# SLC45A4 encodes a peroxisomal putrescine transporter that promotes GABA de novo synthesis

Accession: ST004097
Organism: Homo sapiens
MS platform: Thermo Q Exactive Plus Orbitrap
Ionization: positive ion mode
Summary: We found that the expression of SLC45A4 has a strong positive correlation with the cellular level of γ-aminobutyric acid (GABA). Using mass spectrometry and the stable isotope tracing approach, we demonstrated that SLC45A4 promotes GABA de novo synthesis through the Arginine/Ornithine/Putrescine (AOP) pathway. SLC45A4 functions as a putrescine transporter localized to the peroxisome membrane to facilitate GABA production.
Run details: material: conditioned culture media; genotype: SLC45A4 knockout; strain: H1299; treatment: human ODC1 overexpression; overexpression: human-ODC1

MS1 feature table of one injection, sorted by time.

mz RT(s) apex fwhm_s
537.143 354 2.0e5 6
152.203 354 1.8e5 26
535.883 354 1.4e5 31
355.173 354 7.7e4 5
113.071 354 7.3e4 127
504.338 354 6.2e4 16
139.087 354 6.0e4 4
611.941 354 5.8e4 3
159.113 354 5.6e4 14
192.123 354 5.2e4 12
650.395 354 5.1e4 3
238.165 354 4.7e4 4
313.257 354 8.7e4 49
332.982 354 6.9e4 8
325.197 354 6.1e4 16
254.124 354 5.8e4 183
548.364 354 5.4e4 8
533.884 354 4.8e4 4
112.112 354 9.3e4 26
117.066 354 5.8e4 10
117.091 354 5.4e4 8
139.018 354 5.3e4 12
158.067 354 4.6e4 3
715.304 355 2.2e5 4
284.164 355 1.6e5 6
775.239 355 7.7e4 5
99.091 355 6.8e4 5
169.127 355 6.3e4 16
755.254 355 6.2e4 2
185.165 355 5.3e4 12
155.118 355 5.1e4 4
518.317 355 4.9e4 6
460.276 355 4.8e4 3
538.146 355 4.6e4 2
340.165 355 7.3e4 7
567.941 355 6.3e4 31
559.124 355 6.2e4 6
273.031 355 5.7e4 3
462.117 355 2.3e5 5
573.936 355 1.6e5 24
550.913 355 9.1e4 7
576.911 355 8.6e4 15
402.233 355 7.1e4 16
131.071 355 6.8e4 66
201.026 355 5.7e4 44
337.074 355 5.5e4 7
75.100 355 5.4e4 40
235.118 355 5.0e4 10
124.024 355 4.5e4 3
753.255 356 2.5e5 5
275.047 356 1.8e5 4
270.155 356 1.6e5 15
258.065 356 1.1e5 7
490.270 356 1.0e5 7
313.154 356 8.5e4 7
376.987 356 7.6e4 10
348.112 356 7.3e4 7
161.165 356 6.3e4 43
255.098 356 6.3e4 4
282.191 356 6.2e4 7
562.344 356 6.1e4 9
312.165 356 5.9e4 11
716.305 356 5.9e4 4
398.969 356 5.5e4 11
438.379 356 5.0e4 6
193.107 356 4.9e4 10
227.139 356 4.7e4 9
131.118 356 3.1e5 11
737.286 356 2.8e5 5
318.080 356 2.5e5 11
382.139 356 2.1e5 6
392.171 356 1.4e5 6
237.091 356 1.4e5 7
300.159 356 1.2e5 8
573.911 356 1.1e5 12
327.133 356 1.1e5 5
183.051 356 7.1e4 13
183.062 356 6.1e4 11
771.222 356 5.9e4 4
281.064 356 5.6e4 5
146.118 356 5.4e4 50
166.055 356 4.9e4 8
263.092 356 1.7e5 7
358.207 356 1.3e5 16
350.149 356 1.1e5 6
277.212 356 1.1e5 3
198.098 356 1.1e5 12
538.119 356 1.1e5 4
396.166 356 9.8e4 7
127.087 356 8.5e4 58
256.133 356 6.7e4 7
321.021 356 6.2e4 7
73.029 356 5.1e4 27
441.151 356 4.8e4 3
139.050 357 1.6e5 49
100.051 357 8.3e4 20
260.044 357 5.6e4 42
353.185 357 7.5e4 7
188.128 357 6.1e4 8
446.259 357 4.8e4 2
339.031 357 4.7e4 6
252.144 357 1.4e5 15
157.170 357 8.2e4 22
163.112 357 6.5e4 26
145.097 357 6.1e4 18
134.118 357 5.4e4 52
297.218 357 4.9e4 2
120.056 357 4.7e4 4
230.248 357 4.5e4 3
224.128 358 1.4e5 46
521.170 358 1.0e5 7
98.072 358 9.2e4 53
339.060 358 9.0e4 14
416.249 358 7.4e4 19
294.206 358 5.3e4 10
336.052 358 2.3e5 9
295.025 358 2.2e5 8
446.143 358 2.2e5 6
420.279 358 1.8e5 12
162.112 358 1.0e5 9
338.048 358 9.8e4 8
297.021 358 9.7e4 9
158.067 358 7.2e4 7
385.090 358 6.0e4 11
520.333 358 6.0e4 17
317.007 358 5.7e4 8
121.040 358 5.3e4 48
227.089 358 5.1e4 8
175.097 358 8.0e4 17
459.102 358 6.6e4 6
168.102 358 5.1e4 9
342.212 358 5.0e4 2
226.165 358 4.5e4 9
320.065 359 1.5e5 12
90.056 359 7.2e4 16
361.013 359 6.1e4 7
533.884 359 5.4e4 3
86.061 359 4.8e4 8
457.116 359 4.7e4 4
241.148 359 4.7e4 5
460.276 359 4.6e4 7
178.108 359 4.6e4 46
557.916 359 5.9e4 21
110.060 359 5.7e4 10
606.370 359 5.0e4 6
242.007 359 4.8e4 3
591.938 359 1.9e5 6
263.061 359 1.6e5 10
259.072 359 1.1e5 3
610.932 359 1.0e5 7
553.913 359 9.4e4 23
253.128 359 7.6e4 15
567.940 359 5.8e4 7
237.144 359 5.3e4 8
407.076 359 5.2e4 5
129.102 360 2.0e5 46
209.102 360 1.3e5 13
116.107 360 7.9e4 18
146.081 360 5.8e4 10
304.285 360 5.3e4 10
380.254 360 5.0e4 13
126.991 360 4.7e4 3
203.053 360 2.9e5 9
206.067 360 5.2e4 11
84.056 360 5.0e4 5
155.118 360 5.0e4 7
518.317 360 5.4e4 8
141.066 360 4.9e4 14
144.040 361 2.6e5 10
180.087 361 6.7e4 13
194.997 361 6.1e4 5
152.071 361 6.0e4 51
272.170 361 5.7e4 11
378.964 361 5.7e4 5
194.154 361 5.1e4 5
105.034 361 5.0e4 8
406.280 361 5.0e4 5
253.175 361 4.6e4 6
202.084 361 3.0e5 15
116.046 361 7.9e4 12
143.056 361 6.3e4 9
155.076 361 5.6e4 17
111.067 361 7.7e4 21
130.061 361 6.6e4 13
289.293 361 4.9e4 3
244.191 361 4.6e4 6
140.045 361 4.5e4 6
606.370 362 4.6e4 4
141.041 362 1.3e5 12
234.170 362 9.1e4 15
345.231 362 6.0e4 11
221.078 362 5.7e4 14
212.164 362 5.7e4 8
167.118 362 5.2e4 2
298.186 362 8.0e4 8
253.044 362 6.3e4 6
178.022 362 6.1e4 5
218.034 362 5.1e4 8
197.968 362 5.1e4 4
126.066 362 4.5e4 4
